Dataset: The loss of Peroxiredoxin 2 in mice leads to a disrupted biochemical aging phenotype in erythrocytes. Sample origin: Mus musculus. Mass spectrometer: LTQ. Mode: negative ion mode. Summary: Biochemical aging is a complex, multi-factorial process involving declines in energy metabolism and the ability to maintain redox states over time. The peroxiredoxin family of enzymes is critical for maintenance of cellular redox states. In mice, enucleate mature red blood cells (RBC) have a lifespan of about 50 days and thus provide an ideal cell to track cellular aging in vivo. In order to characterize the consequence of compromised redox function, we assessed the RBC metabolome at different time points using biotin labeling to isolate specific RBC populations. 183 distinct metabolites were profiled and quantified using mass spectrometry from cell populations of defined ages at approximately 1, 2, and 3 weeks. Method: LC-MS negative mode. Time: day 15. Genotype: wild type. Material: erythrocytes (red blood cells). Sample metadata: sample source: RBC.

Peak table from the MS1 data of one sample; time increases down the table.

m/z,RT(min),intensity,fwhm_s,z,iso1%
437.1,2.90,1.1e3,3,-,-
299.8,2.90,1.1e3,3,-,-
419.1,2.90,1.2e4,3,1,24
641.8,2.90,3.2e3,4,-,-
296.1,2.90,2.8e3,2,-,-
216.3,2.90,2.2e3,3,-,-
332.0,2.90,1.8e3,3,-,-
862.5,2.90,1.7e3,3,-,-
309.1,2.90,1.4e3,8,-,-
313.4,2.90,1.1e3,3,-,-
536.2,2.90,1.0e3,4,-,-
224.3,2.90,1.0e3,3,-,-
639.8,2.91,1.9e3,4,1,42
174.3,2.91,1.6e3,3,-,-
364.5,2.91,1.6e3,3,-,-
620.0,2.91,1.3e3,4,-,-
298.1,2.91,1.1e3,7,-,-
288.7,2.91,1.0e3,2,-,-
195.1,2.92,1.3e3,3,-,-
385.1,2.92,1.3e3,3,-,-
217.9,2.92,1.2e3,2,-,-
293.3,2.92,1.1e3,7,-,-
864.9,2.92,9.7e2,2,-,-
191.1,2.93,2.3e3,3,-,-
504.5,2.93,1.4e3,3,-,-
365.2,2.93,9.7e2,3,-,-
178.1,2.93,1.1e4,2,-,-
413.2,2.93,3.5e3,3,1,18
365.6,2.93,3.0e3,5,-,-
204.2,2.93,1.4e3,3,-,-
502.5,2.93,1.1e3,4,-,-
559.4,2.94,5.8e3,1,1,45
241.1,2.95,3.9e3,2,-,-
412.1,2.95,1.1e3,3,-,-
387.2,2.95,9.8e2,4,-,-
316.7,2.96,1.8e3,11,-,-
202.2,2.99,2.7e3,2,-,-
373.0,2.99,1.4e3,5,-,-
363.5,2.99,1.1e3,4,-,-
343.1,2.99,1.1e3,4,-,-
189.2,2.99,4.1e3,2,-,-
286.7,2.99,1.7e3,9,-,-
266.6,3.01,1.3e3,3,-,-
258.7,3.01,9.6e2,4,-,-
440.7,3.02,1.3e3,2,-,-
350.4,3.02,1.2e3,5,-,-
428.5,3.02,1.1e3,6,-,-
228.9,3.03,8.0e3,11,-,-
257.2,3.03,1.5e3,6,-,-
223.1,3.03,1.4e3,5,-,-
250.2,3.03,1.2e3,4,-,-
302.6,3.03,9.8e2,4,-,-
268.1,3.03,2.1e3,2,-,-
328.1,3.03,1.9e3,3,-,-
418.3,3.03,1.5e3,2,-,-
472.5,3.03,1.2e3,5,-,-
440.3,3.03,1.1e3,11,-,-
272.2,3.04,1.2e3,3,-,-
374.3,3.04,1.1e3,2,-,-
338.5,3.04,1.0e3,3,-,-
378.9,3.05,1.1e3,4,-,-
604.3,3.06,1.5e3,2,-,-
267.0,3.06,1.3e3,11,-,-
329.7,3.06,1.3e3,3,-,-
266.3,3.06,1.1e3,8,-,-
438.7,3.06,1.0e3,5,-,-
602.1,3.06,1.0e3,2,-,-
285.3,3.06,9.6e2,12,-,-
334.6,3.06,2.5e3,9,-,-
328.5,3.06,1.8e3,3,-,-
282.6,3.06,1.5e3,4,-,-
272.9,3.06,1.2e3,2,-,-
156.4,3.07,2.3e3,6,-,-
377.6,3.07,9.6e2,3,-,-
202.2,3.08,2.8e3,2,-,-
312.4,3.09,2.3e3,8,-,-
287.2,3.09,2.1e3,3,-,-
333.6,3.09,1.6e3,15,-,-
272.4,3.09,9.6e2,2,-,-
228.1,3.10,7.0e3,2,-,-
227.1,3.10,5.6e3,4,-,-
222.2,3.10,1.3e3,9,-,-
233.1,3.11,1.3e3,6,-,-
385.2,3.11,1.2e3,2,-,-
196.1,3.12,1.0e3,17,-,-
304.9,3.12,8.1e3,2,-,-
278.1,3.12,4.0e3,3,-,-
311.2,3.12,2.8e3,3,-,-
326.9,3.12,1.9e3,3,-,-
771.8,3.12,1.4e3,2,-,-
488.7,3.13,1.2e4,2,1,36
287.7,3.13,8.2e3,2,1,23
289.8,3.13,7.7e3,2,1,12
509.0,3.13,7.1e3,3,1,30
279.9,3.13,5.8e3,1,-,-
511.0,3.13,5.4e3,2,1,18
327.9,3.13,5.4e3,4,-,-
507.0,3.13,4.4e3,3,1,33
484.1,3.13,2.8e3,5,-,-
302.1,3.13,2.6e3,3,-,-
773.7,3.13,2.1e3,2,-,-
299.2,3.13,1.2e3,7,-,-
776.6,3.13,1.1e3,3,1,64
363.3,3.13,1.1e3,3,-,-
301.1,3.13,1.0e3,5,-,-
325.8,3.14,4.9e3,3,-,-
302.7,3.14,4.0e3,3,-,-
191.2,3.14,1.9e3,3,-,-
341.9,3.14,9.8e2,4,-,-
329.0,3.15,2.4e3,8,-,-
647.4,3.15,3.5e3,2,-,-
592.5,3.15,1.7e3,3,-,-
271.9,3.15,1.4e3,4,-,-
411.6,3.16,1.8e3,3,1,44
385.1,3.17,2.3e3,2,-,-
192.2,3.17,1.9e3,2,-,-
268.2,3.18,1.2e3,2,-,-
306.2,3.19,1.0e3,3,-,-
222.7,3.20,1.3e3,4,-,-
144.3,3.21,3.0e3,6,-,-
286.9,3.21,1.1e3,6,-,-
506.8,3.21,9.9e2,3,-,-
236.5,3.21,9.9e2,3,-,-
160.2,3.22,1.3e3,9,-,-
196.3,3.22,1.2e3,5,-,-
218.0,3.22,1.1e3,6,-,-
316.6,3.23,2.3e3,43,-,-
211.2,3.23,2.2e3,3,-,-
418.0,3.23,1.5e3,7,1,40
142.2,3.23,1.2e3,10,-,-
691.5,3.24,2.9e3,2,-,-
228.2,3.24,2.7e3,3,-,-
370.4,3.25,1.2e3,3,-,-
280.6,3.25,1.1e3,3,-,-
287.3,3.25,9.7e2,3,-,-
362.6,3.25,1.1e3,4,-,-
517.8,3.26,1.0e3,8,-,-
492.3,3.26,9.9e2,2,-,-
291.0,3.27,1.2e3,4,-,-
197.0,3.28,5.2e3,3,-,-
202.3,3.28,2.7e3,3,-,-
266.9,3.28,2.0e3,8,-,-
194.2,3.28,1.6e3,11,-,-
456.1,3.28,1.4e3,6,-,-
491.7,3.28,1.3e3,6,-,-
296.6,3.28,1.2e3,4,-,-
503.4,3.28,1.1e3,2,-,-
270.3,3.29,1.5e3,11,-,-
300.8,3.29,1.3e3,2,-,-
258.5,3.29,1.2e3,6,-,-
286.5,3.29,1.2e3,13,-,-
371.3,3.29,1.2e3,4,-,-
265.2,3.29,1.0e3,9,-,-
589.3,3.29,9.9e2,3,-,-
392.8,3.29,9.6e2,6,-,-
240.1,3.30,2.7e3,3,-,-
396.5,3.30,1.5e3,5,1,41
492.2,3.30,1.4e3,4,-,-
352.8,3.30,1.2e3,6,-,-
323.5,3.30,1.0e3,4,-,-
217.1,3.31,1.4e3,7,-,-
542.1,3.31,1.4e3,2,-,-
526.2,3.31,1.6e3,3,-,-
373.1,3.32,2.0e3,2,-,-
246.8,3.32,1.3e3,11,-,-
234.2,3.32,1.0e3,3,-,-
374.3,3.32,9.7e2,4,-,-
735.5,3.33,2.0e3,2,-,-
289.0,3.33,1.4e3,4,-,-
274.9,3.33,1.3e3,9,-,-
243.0,3.34,4.3e3,5,-,-
467.0,3.34,1.3e3,2,-,-
300.5,3.34,1.2e3,6,-,-
226.1,3.35,1.1e3,2,-,-
272.8,3.36,1.4e3,12,-,-
517.2,3.36,1.1e3,3,-,-
208.1,3.37,6.8e3,2,-,-
312.6,3.37,2.8e3,8,-,-
224.1,3.37,1.9e3,4,-,-
518.2,3.38,1.6e3,6,-,-
331.7,3.38,1.0e3,6,-,-
442.5,3.38,1.0e3,4,-,-
228.3,3.38,3.3e3,10,-,-
246.3,3.38,1.6e3,7,-,-
313.5,3.38,1.4e3,4,-,-
590.0,3.38,1.2e3,2,-,-
392.5,3.38,1.0e3,6,-,-
142.3,3.39,4.0e3,2,-,-
223.0,3.39,1.4e3,14,-,-
540.2,3.39,1.1e3,6,-,-
450.0,3.39,1.1e3,5,-,-
417.9,3.40,1.3e3,17,-,-
430.2,3.40,1.1e3,3,-,-
524.3,3.40,1.1e3,11,-,-
398.6,3.40,9.6e2,3,-,-
478.7,3.41,1.1e3,5,-,-
416.8,3.41,1.0e3,5,-,-
208.1,3.41,5.4e3,2,-,-
209.1,3.41,2.0e3,6,-,-
350.5,3.41,1.9e3,17,-,-
